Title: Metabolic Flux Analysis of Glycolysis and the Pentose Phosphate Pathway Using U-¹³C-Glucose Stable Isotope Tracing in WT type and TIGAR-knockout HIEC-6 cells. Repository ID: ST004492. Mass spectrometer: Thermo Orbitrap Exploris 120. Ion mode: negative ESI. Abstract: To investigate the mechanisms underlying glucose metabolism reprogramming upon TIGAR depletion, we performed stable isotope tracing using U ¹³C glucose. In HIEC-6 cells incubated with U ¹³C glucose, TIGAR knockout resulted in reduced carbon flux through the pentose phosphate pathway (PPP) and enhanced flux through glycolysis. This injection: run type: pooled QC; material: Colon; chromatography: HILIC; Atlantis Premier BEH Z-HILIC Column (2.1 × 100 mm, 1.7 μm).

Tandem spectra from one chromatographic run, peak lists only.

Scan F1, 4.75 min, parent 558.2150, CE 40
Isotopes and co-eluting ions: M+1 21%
mass	Rel. Int.
154.0395	3
201.0714	49
202.0788	100
203.0871	96
216.0988	15
219.0821	3
413.1561	3
541.2047	3

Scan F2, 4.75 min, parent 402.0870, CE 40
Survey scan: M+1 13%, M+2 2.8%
mass	Rel. Int.
113.0536	3
127.8305	3
150.0182	4
156.0229	3
167.0442	5
201.0714	52
202.0788	100
203.0485	5
203.0868	94
220.0709	26
238.0806	32
320.0843	24

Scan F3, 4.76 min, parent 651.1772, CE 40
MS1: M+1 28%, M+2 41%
mass	Rel. Int.
127.0513	4
127.9287	4
139.0868	6
155.9850	5
183.0071	4
183.9776	5
201.0712	40
202.0788	80
203.0871	78
228.0288	5
254.9917	4
258.1106	5
282.9987	21
290.0287	6
314.0296	66
434.0716	100
434.1479	4
651.1772	11

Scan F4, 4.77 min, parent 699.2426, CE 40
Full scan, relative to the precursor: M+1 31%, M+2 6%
mass	Rel. Int.
118.9261	3
127.0519	9
139.0881	8
145.0625	3
154.0995	5
171.0408	4
198.0887	6
201.0715	31
202.0788	100
203.0873	87
216.0992	10
258.1106	18
280.0938	4
292.0917	7
378.1510	22
519.1740	4
531.1822	5
617.2415	5

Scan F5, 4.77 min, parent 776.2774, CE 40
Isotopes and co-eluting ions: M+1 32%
mass	Rel. Int.
87.0565	7
127.0507	5
154.0992	12
198.0883	4
201.0306	3
201.0720	38
202.0788	96
203.0517	4
203.0871	100
216.0988	36
403.8689	3
455.1874	17

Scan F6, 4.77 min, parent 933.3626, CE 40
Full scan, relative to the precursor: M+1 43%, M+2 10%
mass	Rel. Int.
87.0567	5
145.0616	3
154.0988	5
198.0892	3
201.0713	43
202.0788	98
202.1030	5
203.0869	100
216.0986	20
219.0820	5
230.7455	3
405.7863	3
455.1857	11

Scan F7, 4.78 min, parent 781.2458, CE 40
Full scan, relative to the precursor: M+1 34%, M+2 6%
mass	Rel. Int.
88.0143	3
127.0512	5
128.0361	3
136.0644	3
201.0258	3
201.0715	41
202.0788	100
202.9781	3
203.0871	98
216.1000	6
257.8398	3
258.1108	7
288.8625	3
378.1539	9
533.2375	3
617.2432	3

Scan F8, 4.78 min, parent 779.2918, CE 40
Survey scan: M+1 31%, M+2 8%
mass	Rel. Int.
125.1393	3
127.0516	5
135.8524	3
139.0886	4
201.0716	43
202.0788	98
203.0873	100
219.0812	3
258.1109	11
290.0268	3
314.3042	3
378.1541	19

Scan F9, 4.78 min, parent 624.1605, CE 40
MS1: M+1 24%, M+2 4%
mass	Rel. Int.
59.0140	3
96.8973	3
127.0516	3
201.0265	4
201.0714	42
202.0788	92
203.0871	100
223.0713	3
233.1562	3
258.1094	3
292.0938	4
374.4069	3
378.1537	6
602.3550	3

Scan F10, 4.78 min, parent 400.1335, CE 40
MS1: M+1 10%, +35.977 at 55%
mass	Rel. Int.
59.0139	28
78.9176	2
127.0344	3
128.0354	3
141.0172	9
201.0716	34
202.0788	100
202.9763	4
203.0871	94
205.0597	4
223.0695	4
235.9748	11
243.8113	3
280.0926	4
292.0933	3

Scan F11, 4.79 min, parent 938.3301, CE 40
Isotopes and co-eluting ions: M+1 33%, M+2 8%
mass	Rel. Int.
59.0140	4
83.8867	3
159.1603	3
201.0719	40
201.0951	3
202.0788	89
203.0869	100
216.0974	3
273.1803	3

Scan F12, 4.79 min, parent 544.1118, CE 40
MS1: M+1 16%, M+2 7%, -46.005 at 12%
mass	Rel. Int.
76.9690	3
87.0565	5
106.1116	3
119.9332	3
154.0992	3
201.0714	37
202.0788	91
202.1029	5
202.9778	5
203.0870	100
216.0988	19
238.0808	5
242.8013	3
298.1025	6
320.0828	8
352.3507	3
402.0836	5
475.8983	4

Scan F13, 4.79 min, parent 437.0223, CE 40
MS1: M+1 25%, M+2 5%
mass	Rel. Int.
183.0322	3
201.0716	46
202.0570	3
202.0788	94
203.0353	3
203.0872	100
227.0119	5
291.0262	4
338.0707	3
355.0228	3

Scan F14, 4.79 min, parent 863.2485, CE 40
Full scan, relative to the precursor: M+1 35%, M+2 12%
mass	Rel. Int.
201.0717	42
202.0788	97
203.0516	3
203.0867	100
592.7958	3
607.1010	3

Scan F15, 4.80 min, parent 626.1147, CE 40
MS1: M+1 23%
mass	Rel. Int.
61.8874	3
156.9979	3
201.0243	3
201.0714	43
202.0788	100
202.1031	6
202.9794	4
203.0869	100
216.0988	9
320.0823	3
351.1748	3
359.6964	3
402.0859	3
438.7252	3
607.1395	4

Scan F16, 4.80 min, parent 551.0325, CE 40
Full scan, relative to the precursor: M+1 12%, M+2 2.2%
mass	Rel. Int.
57.9918	3
59.0139	31
141.0172	36
170.1966	3
201.0719	42
202.0547	2
202.0788	100
202.9787	3
203.0504	4
203.0875	92
223.0201	6
305.0245	4

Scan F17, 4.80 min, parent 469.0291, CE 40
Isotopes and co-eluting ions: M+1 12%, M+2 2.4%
mass	Rel. Int.
59.0138	41
128.9771	3
141.0170	42
190.0712	3
201.0712	38
202.0788	100
203.0869	91
205.9876	3
223.0186	4

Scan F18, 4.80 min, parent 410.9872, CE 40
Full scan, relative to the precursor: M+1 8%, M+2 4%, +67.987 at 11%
mass	Rel. Int.
59.0139	27
60.0501	2
67.0712	2
116.0784	3
141.0173	21
201.0720	39
202.0788	79
203.0870	100
246.9811	31
328.9856	5

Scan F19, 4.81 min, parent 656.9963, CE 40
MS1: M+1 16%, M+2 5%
mass	Rel. Int.
59.0137	15
141.0161	17
146.9721	3
201.0712	46
202.0788	99
202.9768	4
203.0513	4
203.0868	100
246.9816	26
328.9839	20
410.9874	10
552.1720	3

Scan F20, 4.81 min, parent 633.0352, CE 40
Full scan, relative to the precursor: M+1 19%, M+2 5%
mass	Rel. Int.
59.0140	17
141.0172	27
161.9921	3
175.8146	3
201.0715	44
202.0788	91
203.0522	4
203.0871	100
223.0196	7
304.9432	4
305.0221	4
311.8635	3
386.9447	3

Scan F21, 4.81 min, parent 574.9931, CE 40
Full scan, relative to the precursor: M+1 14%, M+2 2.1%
mass	Rel. Int.
59.0138	18
141.0173	14
201.0716	39
202.0788	92
203.0872	100
207.0198	3
246.9812	24
249.8866	3
254.0077	2
278.3419	3
328.9845	19
410.9909	4

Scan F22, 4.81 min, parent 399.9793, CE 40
mass	Rel. Int.
59.0140	32
75.9556	3
97.1324	4
141.0175	4
201.0717	46
202.0788	89
203.0868	100
235.9744	20
261.2402	3

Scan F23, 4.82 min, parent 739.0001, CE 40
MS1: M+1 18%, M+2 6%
mass	Rel. Int.
59.0140	5
124.0709	2
141.0175	6
177.2085	2
201.0719	42
202.0788	92
203.0872	100
219.0822	3
246.9822	10
328.9858	4
410.9877	7
463.4752	2

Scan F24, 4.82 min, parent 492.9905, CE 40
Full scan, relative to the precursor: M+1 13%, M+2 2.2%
mass	Rel. Int.
59.0138	11
141.0172	9
201.0244	2
201.0717	44
202.0788	94
203.0872	100
246.9830	9
328.9848	9

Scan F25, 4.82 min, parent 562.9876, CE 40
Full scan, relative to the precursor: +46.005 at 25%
mass	Rel. Int.
59.0140	10
141.0175	4
201.0716	38
202.0788	86
203.0871	100
235.9747	8
317.9785	3

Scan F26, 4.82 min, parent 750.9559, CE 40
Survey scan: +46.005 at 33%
mass	Rel. Int.
151.9531	8
177.9322	5
201.0277	2
201.0715	45
202.0788	87
203.0869	100
233.9565	3
259.9354	4
341.9389	4
423.9440	2
493.3336	2
607.1295	2

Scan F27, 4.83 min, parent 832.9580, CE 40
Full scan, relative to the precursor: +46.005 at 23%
mass	Rel. Int.
59.0140	4
151.9529	7
177.9325	2
201.0266	4
201.0715	44
202.0788	100
202.9785	2
203.0871	96
233.9568	3
341.9396	4
344.2341	2
616.2545	2

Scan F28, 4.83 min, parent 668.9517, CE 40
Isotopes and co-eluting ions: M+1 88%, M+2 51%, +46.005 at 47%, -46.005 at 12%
mass	Rel. Int.
151.9531	8
177.9329	4
201.0300	2
201.0714	42
202.0788	100
202.9784	3
203.0869	96
219.0809	4
259.9353	2
341.9390	7

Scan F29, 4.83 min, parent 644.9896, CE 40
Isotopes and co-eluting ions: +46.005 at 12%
mass	Rel. Int.
59.0140	6
141.0171	5
201.0715	39
202.0788	88
202.9782	3
203.0872	100
235.9737	4
317.9820	2

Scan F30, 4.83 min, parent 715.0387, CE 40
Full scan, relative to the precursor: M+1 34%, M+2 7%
mass	Rel. Int.
59.0141	6
141.0173	9
201.0253	3
201.0717	43
202.0531	3
202.0788	100
203.0871	99
219.0818	2

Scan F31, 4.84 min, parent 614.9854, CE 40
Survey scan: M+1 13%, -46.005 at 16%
mass	Rel. Int.
59.0139	4
201.0266	3
201.0713	44
202.0788	91
203.0871	100
246.9818	2

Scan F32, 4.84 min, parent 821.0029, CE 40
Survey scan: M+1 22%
mass	Rel. Int.
59.0140	4
141.0172	5
201.0715	40
202.0788	88
202.9770	3
203.0868	100
246.9824	4
328.9849	2
410.9868	4
431.6582	2
651.4697	2
739.4717	2

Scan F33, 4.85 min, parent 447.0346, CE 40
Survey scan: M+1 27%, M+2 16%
mass	Rel. Int.
59.0139	10
201.0256	13
201.0715	50
202.0788	93
203.0873	100
219.0840	2
275.0925	2
282.9615	2
394.0489	2

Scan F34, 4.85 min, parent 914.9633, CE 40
mass	Rel. Int.
59.0140	4
67.9581	2
151.9536	2
201.0257	2
201.0715	44
202.0788	100
203.0871	96
532.5309	2
607.0972	2
796.4257	2
834.0390	2

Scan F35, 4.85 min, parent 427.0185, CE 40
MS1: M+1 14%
mass	Rel. Int.
59.0139	9
100.1055	2
141.0169	11
201.0713	51
202.0788	100
202.9785	3
203.0872	96
206.9754	2
219.0837	3

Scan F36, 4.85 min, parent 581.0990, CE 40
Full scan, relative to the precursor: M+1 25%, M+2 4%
mass	Rel. Int.
181.0539	2
201.0320	2
201.0716	40
202.0263	2
202.0788	100
203.0871	94
209.0603	7
253.0886	3
335.0920	4

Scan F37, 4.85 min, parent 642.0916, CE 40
mass	Rel. Int.
94.9971	4
201.0713	42
202.0788	92
202.9782	3
203.0870	100
621.4084	2

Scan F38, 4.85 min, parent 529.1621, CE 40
mass	Rel. Int.
59.0140	7
74.0265	3
165.9873	3
200.9550	4
201.0259	10
201.0714	47
202.0788	97
203.0871	100
209.0598	7
374.7837	3

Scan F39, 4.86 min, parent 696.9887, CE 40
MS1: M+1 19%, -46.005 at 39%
mass	Rel. Int.
59.0141	4
141.0172	5
201.0296	3
201.0712	42
202.0788	100
202.9770	3
203.0869	98
206.9524	3
246.9833	5
266.9305	3
290.2390	3
300.3312	3
430.9096	3

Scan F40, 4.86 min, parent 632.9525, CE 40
mass	Rel. Int.
59.0138	26
62.9357	3
141.0170	25
201.0715	36
202.0788	100
203.0868	91
222.9366	5
223.0210	5
282.3181	3
305.0222	3
340.6781	3
413.2813	3

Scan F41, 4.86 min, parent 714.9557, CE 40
mass	Rel. Int.
59.0140	11
77.0127	3
141.0174	12
201.0715	43
202.0788	100
202.9774	5
203.0872	97
222.9374	4
305.0253	4
386.9473	4
387.0266	3
429.0575	3

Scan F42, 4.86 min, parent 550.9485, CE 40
mass	Rel. Int.
59.0138	29
120.0514	3
141.0170	32
201.0713	48
202.0788	100
203.0868	97
217.8513	3
219.0818	4
223.0206	7
297.8176	3
304.9420	5
413.7563	3
494.9065	3

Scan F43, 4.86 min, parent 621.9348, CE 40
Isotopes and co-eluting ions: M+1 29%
mass	Rel. Int.
119.0987	3
201.0719	38
202.0788	100
202.1552	3
203.0872	97
210.0215	3
211.9181	4
229.9293	3
595.7125	3

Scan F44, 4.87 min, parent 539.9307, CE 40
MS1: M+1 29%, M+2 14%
mass	Rel. Int.
55.9017	3
137.9151	3
201.0714	40
202.0788	100
203.0872	98
229.9321	4

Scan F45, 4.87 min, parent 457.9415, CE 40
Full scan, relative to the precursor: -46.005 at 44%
mass	Rel. Int.
100.9343	4
201.0716	39
202.0788	100
203.0510	3
203.0868	94
211.9292	9
219.0821	3
226.1952	3
229.9298	4

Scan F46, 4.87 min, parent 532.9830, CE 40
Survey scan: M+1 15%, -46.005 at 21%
mass	Rel. Int.
59.0139	5
59.9192	3
73.0933	3
88.9573	3
133.0646	3
141.0177	4
182.1879	3
201.0257	4
201.0712	36
202.0788	100
203.0869	97
212.0932	2
328.9824	4
397.8500	3
406.8676	3

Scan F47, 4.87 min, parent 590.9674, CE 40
mass	Rel. Int.
59.0140	8
101.0608	3
102.9714	3
141.0177	8
201.0715	48
202.0588	2
202.0788	100
203.0871	97
246.9816	6
321.7381	3
328.9855	8
341.8452	3

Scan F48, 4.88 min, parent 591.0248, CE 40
mass	Rel. Int.
59.0140	10
141.0174	9
201.0715	37
202.0788	94
203.0868	100
230.2705	3
246.9832	5
328.9856	5

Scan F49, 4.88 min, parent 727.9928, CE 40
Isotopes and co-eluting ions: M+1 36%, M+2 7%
mass	Rel. Int.
59.0142	8
141.0171	5
201.0715	39
202.0788	100
203.0872	100
219.0839	3
389.1100	3
492.5436	3
631.1820	3

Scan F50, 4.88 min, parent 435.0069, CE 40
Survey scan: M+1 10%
mass	Rel. Int.
71.9437	3
166.9921	4
177.1706	3
201.0255	3
201.0713	34
202.0788	100
203.0313	3
203.0872	93
271.0009	9

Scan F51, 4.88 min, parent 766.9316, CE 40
mass	Rel. Int.
63.9326	3
91.9445	3
151.9529	6
180.2082	3
201.0712	44
202.0788	100
202.1027	5
203.0867	95
341.9366	4
595.4725	3

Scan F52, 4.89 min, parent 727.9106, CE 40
mass	Rel. Int.
59.0141	8
94.0587	3
138.1112	3
141.0176	4
201.0711	40
202.0788	96
203.0869	100
235.9736	5
576.0369	3

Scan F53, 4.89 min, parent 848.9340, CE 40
mass	Rel. Int.
59.0139	5
201.0716	40
202.0788	95
202.9800	3
203.0870	100
220.8546	3
607.1393	4

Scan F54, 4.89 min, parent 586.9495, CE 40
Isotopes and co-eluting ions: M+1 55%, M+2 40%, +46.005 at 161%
mass	Rel. Int.
132.9444	9
161.1849	3
176.9349	8
201.0715	46
202.0788	100
202.9779	4
203.0871	96
268.8625	3
274.7980	3
340.9396	6
352.6795	4
357.7284	3
416.9216	3

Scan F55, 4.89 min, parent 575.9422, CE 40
mass	Rel. Int.
59.0141	5
201.0714	42
202.0788	95
203.0871	100
230.9619	3

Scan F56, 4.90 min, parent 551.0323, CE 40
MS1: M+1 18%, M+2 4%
mass	Rel. Int.
59.0139	30
105.9526	3
116.9732	5
135.9692	3
141.0172	38
181.8695	3
201.0248	2
201.0717	42
202.0788	100
202.9780	4
203.0871	92
222.9371	4
223.0207	4
304.9420	4
305.0219	4
386.9398	3
486.9656	3

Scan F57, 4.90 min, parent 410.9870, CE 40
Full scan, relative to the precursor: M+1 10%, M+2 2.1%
mass	Rel. Int.
59.0138	31
107.1441	3
141.0166	28
201.0252	4
201.0717	39
202.0788	94
203.0870	100
219.0810	3
246.9812	30
328.9853	8

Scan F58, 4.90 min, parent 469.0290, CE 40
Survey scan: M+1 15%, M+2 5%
mass	Rel. Int.
59.0139	46
79.0161	3
141.0170	43
198.1042	3
200.0598	3
201.0709	60
202.0788	91
203.0872	100
223.0217	5
304.9406	3

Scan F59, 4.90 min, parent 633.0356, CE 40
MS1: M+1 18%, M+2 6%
mass	Rel. Int.
53.9329	3
59.0139	25
116.9726	3
141.0175	33
200.9011	3
201.0718	40
202.0578	2
202.0788	98
202.9777	4
203.0871	100
222.9389	4
223.0204	5
305.0223	4
333.0199	3
386.9459	4
477.8011	3

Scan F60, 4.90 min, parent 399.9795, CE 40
mass	Rel. Int.
59.0139	45
140.1326	3
141.0173	8
201.0715	44
202.0788	90
203.0517	3
203.0869	100
205.9661	3
215.7969	3
235.9734	20

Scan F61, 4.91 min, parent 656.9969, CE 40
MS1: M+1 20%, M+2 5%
mass	Rel. Int.
59.0138	14
141.0173	16
201.0715	43
202.0788	94
203.0869	100
246.9821	22
302.8666	3
328.9841	14
410.9883	12

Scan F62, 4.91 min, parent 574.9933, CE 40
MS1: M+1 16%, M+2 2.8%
mass	Rel. Int.
59.0139	16
102.0808	3
141.0172	19
201.0715	45
202.0788	100
203.0869	93
246.9811	19
328.9854	20
347.2357	3

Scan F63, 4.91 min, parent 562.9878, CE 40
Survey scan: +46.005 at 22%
mass	Rel. Int.
59.0139	17
72.1066	3
97.0983	3
141.0175	9
201.0714	39
202.0585	3
202.0788	93
203.0505	3
203.0871	100
235.9745	9
317.9777	3

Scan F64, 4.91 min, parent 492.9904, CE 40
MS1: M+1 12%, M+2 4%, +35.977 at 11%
mass	Rel. Int.
59.0139	16
141.0173	10
201.0710	51
202.0788	90
203.0868	100
225.8807	3
246.9820	14
287.0017	3
328.7656	3
328.9848	18
356.2827	3
426.3125	3

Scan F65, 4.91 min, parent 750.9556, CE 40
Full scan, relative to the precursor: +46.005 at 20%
mass	Rel. Int.
132.9451	3
133.9412	5
151.9531	13
177.9335	8
201.0319	3
201.0715	47
202.0559	7
202.0788	100
203.0871	99
244.8569	3
259.9372	5
341.9373	10
423.9429	6

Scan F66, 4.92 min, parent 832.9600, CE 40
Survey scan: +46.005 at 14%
mass	Rel. Int.
59.0140	3
132.9456	3
133.9426	4
151.9527	6
177.9314	5
201.0718	40
202.0788	100
203.0871	96
229.8539	3
259.9381	3
283.8687	3
341.9384	7
450.3934	3
508.8030	3

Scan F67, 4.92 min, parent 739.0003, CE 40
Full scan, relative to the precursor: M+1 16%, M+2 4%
mass	Rel. Int.
59.0139	7
112.1028	3
141.0173	8
201.0713	46
202.0788	100
203.0514	4
203.0872	95
246.9819	13
248.7221	3
269.3248	4
328.9858	9
410.9883	11

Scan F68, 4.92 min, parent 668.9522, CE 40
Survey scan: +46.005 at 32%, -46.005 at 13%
mass	Rel. Int.
56.9521	3
70.9734	3
103.0661	3
132.9445	19
176.9343	13
201.0714	43
202.0788	94
202.9786	3
203.0524	4
203.0874	100
258.9379	6
275.2578	3
340.9402	12
661.3080	3

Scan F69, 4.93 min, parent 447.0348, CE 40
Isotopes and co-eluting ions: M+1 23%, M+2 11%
mass	Rel. Int.
59.0141	10
60.9841	3
138.8483	3
141.0184	3
201.0250	22
201.0716	38
202.0788	97
203.0519	4
203.0873	100
282.9590	5
283.0293	3
342.3465	3
389.7079	3

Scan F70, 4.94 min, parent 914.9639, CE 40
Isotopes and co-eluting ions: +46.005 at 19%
mass	Rel. Int.
59.0139	3
74.9317	3
151.9518	4
177.9320	3
181.0501	3
200.9839	3
201.0714	44
202.0788	96
203.0869	100
219.0828	4
339.2526	3
341.9366	4
342.8860	3
704.8483	3
808.4860	3

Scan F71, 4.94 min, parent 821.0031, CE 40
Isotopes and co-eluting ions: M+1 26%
mass	Rel. Int.
59.0142	7
141.0177	6
201.0287	3
201.0715	46
202.0788	100
203.0871	90
219.0809	3
240.8661	3
246.9812	7
269.8493	3
410.9909	4
627.3049	3

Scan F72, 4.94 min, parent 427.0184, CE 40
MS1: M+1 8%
mass	Rel. Int.
52.9021	2
59.0141	12
141.0170	19
201.0716	42
202.0788	96
203.0868	100
246.9832	3
396.9782	3

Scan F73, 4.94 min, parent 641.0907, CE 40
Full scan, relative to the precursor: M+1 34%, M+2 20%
mass	Rel. Int.
201.0712	39
202.0788	94
203.0871	100
294.8753	3

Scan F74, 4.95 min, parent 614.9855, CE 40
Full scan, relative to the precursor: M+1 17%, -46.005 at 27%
mass	Rel. Int.
141.0171	4
201.0717	35
202.0788	99
202.1028	5
202.9791	3
203.0870	100
219.0842	3
287.8340	3
328.9814	5
